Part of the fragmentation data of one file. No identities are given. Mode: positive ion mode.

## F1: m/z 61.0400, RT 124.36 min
strong (>30%): 44.0129 44.0494 45.0564 61.0396
medium (5-30%): 43.0351

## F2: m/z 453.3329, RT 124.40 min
strong (>30%): 187.0344 318.7942 363.7862 453.3347
medium (5-30%): 90.9772 172.8601 174.8761 188.0355 262.8576 273.7982 274.7977 275.0221 279.1573 289.7898 316.8580 369.7985 379.7808 408.7867
weak (<5%): 57.0697 62.0599 134.9991 223.8831 319.7948 361.7861

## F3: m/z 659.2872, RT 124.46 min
strong (>30%): 659.2840
medium (5-30%): 64.9770 158.9611 200.9465
weak (<5%): 268.9905 332.9259 344.8633 386.8447 387.8012 430.7928 461.9527 481.8056 522.7177 593.0035 599.7415 628.3700

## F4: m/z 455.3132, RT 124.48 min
strong (>30%): 455.3100
medium (5-30%): 57.0343 90.9767 189.0396 318.7922 319.7928 329.1726 409.7826
weak (<5%): 76.9973 158.9592 171.0051 186.1114 187.0327 248.1708 315.1539 318.9975 330.7957 333.8133 351.2447 357.2400 365.7851 381.1542 382.2029 403.4708 413.7773

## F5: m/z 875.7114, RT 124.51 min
strong (>30%): 46.0662 875.7092
medium (5-30%): 808.5837
weak (<5%): 226.9528 344.9518 428.3453 466.7929 566.3792 591.4009 597.4796 604.5229 605.5563 625.5173 671.8447 744.0005 807.5656 808.9406 828.1573

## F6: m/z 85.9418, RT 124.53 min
strong (>30%): 41.0392 57.9349
medium (5-30%): 44.0488 56.9350 58.0310
weak (<5%): 55.9336

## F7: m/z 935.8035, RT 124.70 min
strong (>30%): 935.7952
medium (5-30%): 74.0956 97.0991 304.1717
weak (<5%): 57.0707 90.9723 95.0876 135.1140 215.9835 226.9475 241.0789 338.2396 386.2767 568.1397 594.7877 603.5274 631.5662 699.8358 721.6738 724.7857 732.7951 735.3660 779.8415 843.7179 851.7054 851.7422 872.5145 877.7195 903.9694 915.0480 919.5646 919.6244 919.7567 920.4064 928.7592 929.1094

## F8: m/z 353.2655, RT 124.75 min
strong (>30%): 55.0533 64.9750 99.0448 123.0801 353.2652
medium (5-30%): 42.0030 72.0793 76.9947 80.9497 83.0849 87.0872 90.0896 90.9753 110.0838 123.0400 149.0897 153.1260 216.9997 271.0916 293.0739
weak (<5%): 73.0835 146.9110 203.0421 259.1327 308.0880

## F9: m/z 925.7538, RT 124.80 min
strong (>30%): 46.0660
medium (5-30%): 71.0589 98.0971 168.1416 438.9988 540.8904 560.9099 601.4967 621.4744 628.6577 661.5527 812.1880 879.6859 883.9005 906.0215
weak (<5%): 351.2145 597.4716 699.8844 789.8467 851.6855 858.5327 859.6093 861.6500 893.4400 897.1132

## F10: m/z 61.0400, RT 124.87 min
strong (>30%): 44.0139 44.0503
medium (5-30%): 61.0400

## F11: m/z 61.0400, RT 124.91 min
strong (>30%): 44.0128 44.0502
medium (5-30%): 44.5053 45.0521

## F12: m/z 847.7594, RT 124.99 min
strong (>30%): 552.5025 573.4828 574.4875 847.7532
medium (5-30%): 46.0644 162.1347 243.2084 261.2164 262.2245 269.0877 313.2674 548.4783 550.4865 551.5026 553.5032 575.4897 812.7184 830.7250
weak (<5%): 71.0830 109.0655 186.2256 231.9097 276.2065 289.2447 312.2586 318.2421 546.4432 549.4877 551.5811 574.8478 589.5198 732.6635

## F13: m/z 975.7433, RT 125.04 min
strong (>30%): 975.7383
medium (5-30%): 46.0658 121.0502
weak (<5%): 95.0825 226.9475 340.9569 559.4417 645.4731 671.4852 693.4962 713.8463 753.0874 753.1596 815.9688 831.0806 839.4903 839.8225 852.4316 908.7007 918.8983 958.1655 969.3918

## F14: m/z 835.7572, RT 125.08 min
strong (>30%): 95.0839 536.4733 537.4760 538.4919 550.4894 562.4841 563.5057 564.5050 578.5188 590.5144 603.5238 700.7856 835.7531
medium (5-30%): 53.0388 281.8922 362.9271 404.9033 522.4471 535.4816 548.4669 549.4887 550.6992 551.0049 551.4868 561.4884 566.8049 576.5116 577.5120 589.5197 629.5429 631.8330 771.7631 834.1198
weak (<5%): 556.3565 759.6193 833.7044

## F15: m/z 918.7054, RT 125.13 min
strong (>30%): 918.7018
weak (<5%): 40.9619 100.1108 149.0953 283.2889 362.8665 498.8964 528.8338 540.8856 558.9060 633.3085 636.3994 645.4477 647.4920 782.5643 820.9116 851.7066

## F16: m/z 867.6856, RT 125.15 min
strong (>30%): 867.6811
medium (5-30%): 43.0173 299.1371 404.9081 429.2752 430.9070 833.3993
weak (<5%): 226.9521 437.5052 493.8177 497.3423 603.5285 663.8193 715.0073 737.7158 753.9862 854.7644

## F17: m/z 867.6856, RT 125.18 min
strong (>30%): 867.6895
medium (5-30%): 216.9136 270.9733 821.5429
weak (<5%): 90.9756 100.1133 226.9476 299.1283 362.9127 430.9018 537.4252 595.7398 756.8148

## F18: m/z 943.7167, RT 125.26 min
strong (>30%): 943.7139
medium (5-30%): 64.9751 88.1131 90.0930 100.1090 127.0707 226.9520 290.9258 354.8505 546.3380
weak (<5%): 72.0446 158.9637 195.0673 280.7490 631.5552 807.7294 820.3265 895.7596

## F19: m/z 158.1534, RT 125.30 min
strong (>30%): 57.9349 96.9372 98.9605
medium (5-30%): 41.0393 46.0291 52.9481 53.9498 57.0702 66.9431 72.0800 84.9445 97.9412 112.9573 126.9679 158.1496
weak (<5%): 43.0182 46.0496 70.9475

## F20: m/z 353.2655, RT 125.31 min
strong (>30%): 64.9774 67.0563 73.0401 90.9767 95.0832 119.0848 223.0907 235.0171 353.2675
medium (5-30%): 95.1129 126.0889 149.1346 159.1147 165.0930 258.1058 308.2652
weak (<5%): 223.1394

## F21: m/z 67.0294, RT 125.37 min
strong (>30%): 40.0183 67.0285

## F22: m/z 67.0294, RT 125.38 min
strong (>30%): 40.0194 41.0381 67.0293

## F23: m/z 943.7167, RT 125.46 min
strong (>30%): 88.1120 943.7158
medium (5-30%): 90.9784 114.0685 284.0517 369.3391 607.5529 876.0408
weak (<5%): 114.0948 343.7658 343.7830 521.7375 739.7778 808.6731 809.3160

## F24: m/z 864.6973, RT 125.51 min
strong (>30%): 197.0805 864.6959
medium (5-30%): 46.0671 81.0720 136.1171 149.1302 162.1314 178.1620 198.0805 201.1617 231.2076 257.2170 269.2253 510.8931 518.4715 603.4387 604.4288 700.5380 805.2695 832.6711
weak (<5%): 163.1470 175.1471 229.0897 339.2932 399.2540 401.2746 506.8519 517.4683 518.9392 524.8438 602.5713 632.4714 665.6032 741.7430 796.8620 847.1269

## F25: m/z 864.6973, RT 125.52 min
strong (>30%): 197.0794 864.6964
medium (5-30%): 46.0644 79.0555 96.0908 163.1433 198.0831 199.0801 215.1761 218.1951 277.1410 329.2820 355.2286 366.8258 383.3577 441.2971 462.4153 564.4142 592.8162 618.4673
weak (<5%): 150.1353 168.0741 177.1581 223.1016 227.1779 235.0926 237.1607 252.8678 265.1397 282.7291 524.8414 573.8342 579.4365 667.5929 716.5659 822.6334

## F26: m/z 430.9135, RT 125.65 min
strong (>30%): 90.9764 226.9509
medium (5-30%): 91.0392 133.0629 150.0962 158.9643 159.9656 163.1102 164.0821 165.0914 167.0694 179.0693 179.1021 181.0838 193.0842 205.1217 207.0986 227.9476 229.1548 278.8120 313.2687 362.9256
weak (<5%): 57.0709 177.0850 189.0897 212.8959 249.1863 263.1923 337.2479 337.8221 343.2186 353.8198 413.8127

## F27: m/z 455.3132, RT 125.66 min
strong (>30%): 455.3109
medium (5-30%): 62.0593 90.9771 95.0866 109.1004 197.0815 251.9057 315.1597 320.7907 327.2068 364.7891 387.1735
weak (<5%): 251.9650 319.7946 319.8831 395.1577 409.7727

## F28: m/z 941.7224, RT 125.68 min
strong (>30%): 74.0962 86.0956 87.0996 88.1136 226.9425 676.8746 695.7877 759.7931 770.8638 850.7821
medium (5-30%): 80.1005 530.7349 737.7441 755.5991 805.7886 806.6328

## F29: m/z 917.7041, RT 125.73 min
strong (>30%): 917.7030
weak (<5%): 55.0559 62.0586 100.1105 226.9574 243.9395 397.2617 426.1841 482.8560 487.3132 557.4726 601.5154 630.1091 634.8833 638.8361 850.8326

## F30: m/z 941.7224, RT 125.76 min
strong (>30%): 46.0652 74.0975 86.0950 90.9766 577.5086 602.5267 941.7282
medium (5-30%): 123.1184 226.9421 363.9052 472.8969 495.1594 512.8970 670.7898 771.8405 817.7477
weak (<5%): 91.0048

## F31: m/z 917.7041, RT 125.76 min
strong (>30%): 917.6965
medium (5-30%): 61.0847 83.0821 100.1113 104.1057 456.8423 509.8841
weak (<5%): 140.0675 432.4295 441.7741 489.8915 509.9635 518.9081 525.3999 544.8191 555.8314 575.5005 576.4953 602.5139 628.1257 643.4194 645.9838 668.8369 764.6121 769.6425 899.6773 901.4304

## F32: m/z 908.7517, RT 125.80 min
strong (>30%): 46.0662
medium (5-30%): 117.9311 181.0850 563.4958 569.8570 908.7648
weak (<5%): 79.0557 130.1588 546.8201 607.7701

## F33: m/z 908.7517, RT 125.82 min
strong (>30%): 46.0657
medium (5-30%): 130.1576 283.2309 589.5013 713.6508 793.8148 840.7103 908.7519
weak (<5%): 189.1613 511.8724 563.4924 821.6024 830.6506 840.5286

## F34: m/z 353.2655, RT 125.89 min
strong (>30%): 45.0339 58.9607 64.9773 73.0832 88.9757 90.9770 123.0420 167.0626 183.0610 194.9297 308.2574 310.3402 353.2626
medium (5-30%): 73.0366 90.0887 119.9290 151.1444 237.1477 247.2425 263.1735 277.1362 295.1494 322.1871 335.2495 340.3316
weak (<5%): 276.9970

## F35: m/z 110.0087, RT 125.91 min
strong (>30%): 66.0335 68.9823 81.0546 93.0527

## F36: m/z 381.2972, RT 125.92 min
strong (>30%): 64.9782 104.1081 109.0995 195.0376 349.2234 381.3028
medium (5-30%): 46.0660 89.0604 135.0759 166.0067 176.9173 192.0315 215.1753 244.9747 290.1725 293.7589 350.2354

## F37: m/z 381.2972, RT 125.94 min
strong (>30%): 90.9741 143.0354 256.9950 350.1544 381.2970
medium (5-30%): 61.0390 64.9752 73.0389 89.0578 121.0987 122.0674 149.1314 204.0794 279.2073 294.9794 307.1005 313.6893
weak (<5%): 91.0187 149.1580 307.0695 314.1853 322.1601

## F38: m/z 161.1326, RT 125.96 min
strong (>30%): 59.9306 100.9569
medium (5-30%): 44.0499 52.9401 72.0815 74.0972 96.9343 97.9379 98.9354 100.1117 128.9061
weak (<5%): 56.9422 98.9603 113.0705 118.1230

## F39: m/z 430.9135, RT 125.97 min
strong (>30%): 71.0852 90.9774 158.9643 226.9501
medium (5-30%): 46.0666 57.0708 80.9516 81.0687 85.1005 88.1088 91.9803 94.0723 133.0987 164.0713 185.1487 203.1083 205.1194 207.2011 217.1218 226.9182 245.1410 249.1382 311.2906 316.8449 323.8379 367.8011 373.2975 374.3115 399.8639
weak (<5%): 143.9938 165.0896 166.0922 188.0828 192.9805 226.8904 333.2368

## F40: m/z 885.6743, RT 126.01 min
strong (>30%): 885.6710
weak (<5%): 158.9591 245.2260 287.2381 318.2454 337.0867 365.2480 418.8772 514.4674 575.4907 584.0968 590.5206 599.5063 604.5294 622.6127 637.7001 704.8396 720.9041 750.8771 833.6934 868.7453 883.4373

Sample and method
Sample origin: Homo sapiens
Mass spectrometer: 6545 Q-TOF LC/MS
Study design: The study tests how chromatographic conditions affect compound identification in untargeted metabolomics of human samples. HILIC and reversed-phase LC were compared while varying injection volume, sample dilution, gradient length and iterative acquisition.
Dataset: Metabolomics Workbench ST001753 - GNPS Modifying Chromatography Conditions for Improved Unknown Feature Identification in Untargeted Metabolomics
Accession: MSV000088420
